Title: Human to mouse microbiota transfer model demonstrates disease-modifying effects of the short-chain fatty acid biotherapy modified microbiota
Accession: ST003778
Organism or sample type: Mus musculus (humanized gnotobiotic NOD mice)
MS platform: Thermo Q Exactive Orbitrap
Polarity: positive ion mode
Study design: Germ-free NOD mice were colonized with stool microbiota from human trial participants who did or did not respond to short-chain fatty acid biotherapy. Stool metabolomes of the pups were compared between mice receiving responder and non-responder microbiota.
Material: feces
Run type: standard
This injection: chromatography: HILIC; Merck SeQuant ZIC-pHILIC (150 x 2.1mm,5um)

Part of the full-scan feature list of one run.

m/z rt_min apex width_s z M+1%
93.0699 5.24 5.1e5 22 - -
121.1002 5.26 6.2e5 25 - -
197.0903 5.26 4.3e5 17 - -
97.9914 5.26 4.2e5 73 - -
117.0911 5.26 2.7e5 12 - -
265.0977 5.28 5.8e5 25 - -
189.0665 5.28 4.9e5 26 - -
95.0604 5.28 2.3e5 41 - -
190.0506 5.29 6.5e5 21 - -
118.0864 5.29 2.9e5 55 - -
158.1177 5.29 2.4e5 6 - -
138.0708 5.31 6.4e5 4 - -
161.0966 5.31 2.3e5 23 - -
116.0709 5.31 1.9e5 13 - -
497.3378 5.32 2.7e5 7 - -
343.1300 5.32 2.1e5 11 - -
175.0622 5.34 4.2e5 7 - -
349.2652 5.35 4.1e5 23 - -
173.0716 5.35 3.2e5 22 - -
229.0585 5.35 3.0e5 15 - -
202.9221 5.35 2.8e5 22 - -
111.0555 5.35 2.5e5 19 - -
138.0489 5.35 2.5e5 61 - -
162.0916 5.35 2.2e5 7 - -
143.0818 5.37 3.0e5 24 - -
162.9293 5.37 1.9e5 8 - -
145.0975 5.38 2.0e5 10 - -
203.1034 5.40 3.1e5 16 - -
165.0663 5.41 6.4e5 21 - -
368.1606 5.41 4.6e5 36 - -
140.0982 5.41 3.6e5 29 - -
697.5400 5.41 2.2e5 16 - -
128.9489 5.43 2.6e5 14 - -
102.1278 5.43 2.5e5 22 - -
136.0218 5.43 2.4e5 28 - -
208.0608 5.43 2.1e5 12 - -
138.0751 5.45 5.8e5 18 - -
351.7522 5.45 1.8e5 8 - -
196.0972 5.46 2.4e5 16 - -
446.8472 5.46 1.6e5 5 - -
121.0840 5.49 4.6e5 17 - -
340.2378 5.49 2.9e5 12 - -
290.8849 5.49 1.6e5 7 - -
175.1168 5.51 6.0e5 8 - -
172.0971 5.51 4.1e5 41 - -
526.8846 5.51 2.3e5 10 - -
174.0552 5.52 3.6e5 37 - -
158.0816 5.52 2.6e5 26 - -
139.0506 5.52 2.3e5 8 - -
142.1172 5.52 1.6e5 7 - -
121.0314 5.54 6.6e5 11 - -
175.0283 5.54 4.5e5 10 - -
104.0578 5.56 1.9e5 7 - -
122.0820 5.56 1.3e5 5 - -
274.9108 5.57 5.8e5 82 - -
195.0999 5.57 2.1e5 8 - -
402.8825 5.59 2.6e5 10 - -
149.1175 5.59 2.5e5 8 - -
111.0556 5.59 2.1e5 4 - -
134.0603 5.59 2.1e5 5 - -
177.1276 5.59 2.0e5 21 - -
464.8832 5.60 2.1e5 8 - -
475.3270 5.60 1.6e5 6 - -
130.0817 5.62 5.2e5 16 - -
130.0471 5.62 3.7e5 13 - -
162.9294 5.62 2.8e5 14 - -
160.0974 5.62 2.5e5 8 - -
250.8923 5.63 2.9e5 31 - -
320.1092 5.63 2.7e5 14 - -
89.0385 5.63 1.7e5 9 - -
121.0991 5.65 6.6e5 15 - -
184.9204 5.65 2.9e5 17 - -
138.1339 5.65 2.8e5 24 - -
365.2076 5.67 2.7e5 22 - -
179.1185 5.68 4.5e5 9 - -
174.0794 5.68 2.6e5 8 - -
171.0656 5.70 4.2e5 18 - -
131.0628 5.70 3.9e5 10 - -
93.0700 5.71 6.8e5 30 - -
340.8821 5.71 3.9e5 67 - -
123.0554 5.71 3.4e5 20 - -
697.5424 5.71 3.3e5 7 - -
144.1388 5.71 2.2e5 8 - -
123.0718 5.73 6.9e5 38 - -
227.6774 5.73 4.3e5 23 - -
265.0698 5.73 3.9e5 20 - -
144.0811 5.73 3.1e5 42 - -
327.0983 5.74 4.9e5 12 - -
125.0711 5.74 3.8e5 24 - -
380.9008 5.74 3.8e5 48 - -
131.0738 5.74 2.6e5 9 - -
193.1172 5.76 6.6e5 22 - -
102.0462 5.76 2.1e5 7 - -
138.0731 5.78 6.4e5 21 - -
128.0497 5.78 5.2e5 39 - -
89.0385 5.78 2.5e5 16 - -
139.0181 5.81 4.3e5 32 - -
497.3384 5.81 4.0e5 14 - -
89.0598 5.82 3.8e5 16 - -
92.0426 5.84 3.2e5 23 - -
130.0520 5.85 5.5e5 19 - -
119.0687 5.85 4.8e5 69 - -
121.0320 5.85 4.3e5 15 - -
453.3773 5.85 4.2e5 5 - -
130.1041 5.85 4.2e5 30 - -
130.0865 5.87 3.9e5 31 - -
701.4963 5.87 3.0e5 17 - -
117.0574 5.88 6.5e5 28 - -
130.0461 5.88 5.3e5 8 - -
123.0554 5.88 3.6e5 20 - -
224.1281 5.90 3.5e5 37 - -
131.0632 5.92 5.9e5 20 - -
356.2801 5.93 5.1e5 55 - -
184.9204 5.93 3.1e5 12 - -
139.0893 5.95 5.0e5 27 - -
138.0771 5.95 3.5e5 21 - -
138.1343 5.95 2.4e5 11 - -
318.9001 5.96 5.9e5 23 - -
340.2378 5.96 4.5e5 22 - -
172.1165 5.96 3.0e5 16 - -
279.1592 5.98 3.5e5 48 - -
206.2183 5.99 6.6e5 18 - -
144.0810 5.99 3.2e5 23 - -
158.1543 6.01 2.6e5 28 - -
420.2594 6.03 2.7e5 13 - -
139.0179 6.03 2.6e5 20 - -
95.0605 6.03 2.5e5 10 - -
101.0791 6.04 3.1e5 35 - -
195.1025 6.07 2.2e5 9 - -
121.1014 6.09 5.5e5 5 - -
296.9184 6.09 4.2e5 81 - -
92.0424 6.09 2.0e5 7 - -
206.2212 6.10 5.3e5 16 - -
250.8927 6.10 4.3e5 17 - -
88.0758 6.10 3.4e5 25 - -
380.9008 6.10 3.0e5 18 - -
161.0966 6.10 2.4e5 19 - -
89.0711 6.10 1.7e5 7 - -
138.0488 6.12 2.4e5 36 - -
179.1183 6.13 2.4e5 10 - -
252.9279 6.13 2.4e5 9 - -
104.0576 6.13 2.1e5 8 - -
121.0421 6.15 2.2e5 7 - -
136.0219 6.15 1.8e5 9 - -
110.0602 6.15 1.5e5 18 - -
86.0602 6.17 2.4e5 26 - -
152.1003 6.17 2.2e5 9 - -
171.1208 6.18 3.0e5 20 - -
177.1275 6.18 2.1e5 10 - -
140.0979 6.21 3.6e5 14 - -
526.8842 6.21 2.7e5 6 - -
431.2910 6.23 2.7e5 29 - -
123.0555 6.23 2.5e5 26 - -
345.2296 6.23 2.1e5 12 - -
138.1337 6.26 2.2e5 30 - -
227.1877 6.26 2.2e5 8 - -
206.0960 6.29 4.6e5 9 - -
111.0554 6.29 2.0e5 10 - -
158.1182 6.29 2.0e5 10 - -
138.1062 6.31 3.9e5 22 - -
175.0616 6.31 2.9e5 8 - -
520.3028 6.31 2.4e5 18 - -
121.0461 6.32 4.7e5 9 - -
121.0984 6.35 4.9e5 23 - -
456.3528 6.35 2.1e5 17 - -
104.0578 6.35 1.5e5 8 - -
334.0846 6.37 2.9e5 26 - -
188.0936 6.38 4.7e5 35 - -
257.1499 6.38 3.7e5 27 - -
123.0686 6.38 3.6e5 9 - -
343.3064 6.38 2.1e5 10 - -
195.1025 6.38 1.7e5 11 - -
107.9669 6.38 1.5e5 13 - -
138.1022 6.40 5.2e5 7 - -
91.0541 6.42 5.9e5 12 - -
171.1018 6.42 1.9e5 6 - -
206.0584 6.45 4.2e5 12 - -
200.2012 6.45 2.8e5 20 - -
679.5726 6.45 2.5e5 14 - -
102.1278 6.45 1.7e5 14 - -
163.1335 6.45 1.7e5 8 - -
149.1176 6.45 1.6e5 13 - -
206.2133 6.46 4.1e5 5 - -
340.1912 6.48 2.9e5 12 - -
702.4968 6.48 2.6e5 27 - -
234.1335 6.48 2.3e5 8 - -
142.0867 6.48 2.0e5 15 - -
95.0605 6.48 1.9e5 7 - -
85.0641 6.48 1.7e5 19 - -
138.1020 6.49 5.4e5 9 - -
345.2298 6.49 2.0e5 7 - -
223.0972 6.51 6.1e5 16 - -
121.1009 6.51 4.4e5 8 - -
365.2073 6.51 3.1e5 23 - -
206.0663 6.51 3.0e5 6 - -
142.0978 6.51 1.9e5 8 - -
155.1179 6.53 2.6e5 8 - -
138.0705 6.54 3.8e5 8 - -
194.0474 6.56 6.3e5 6 - -
228.1964 6.56 4.6e5 52 - -
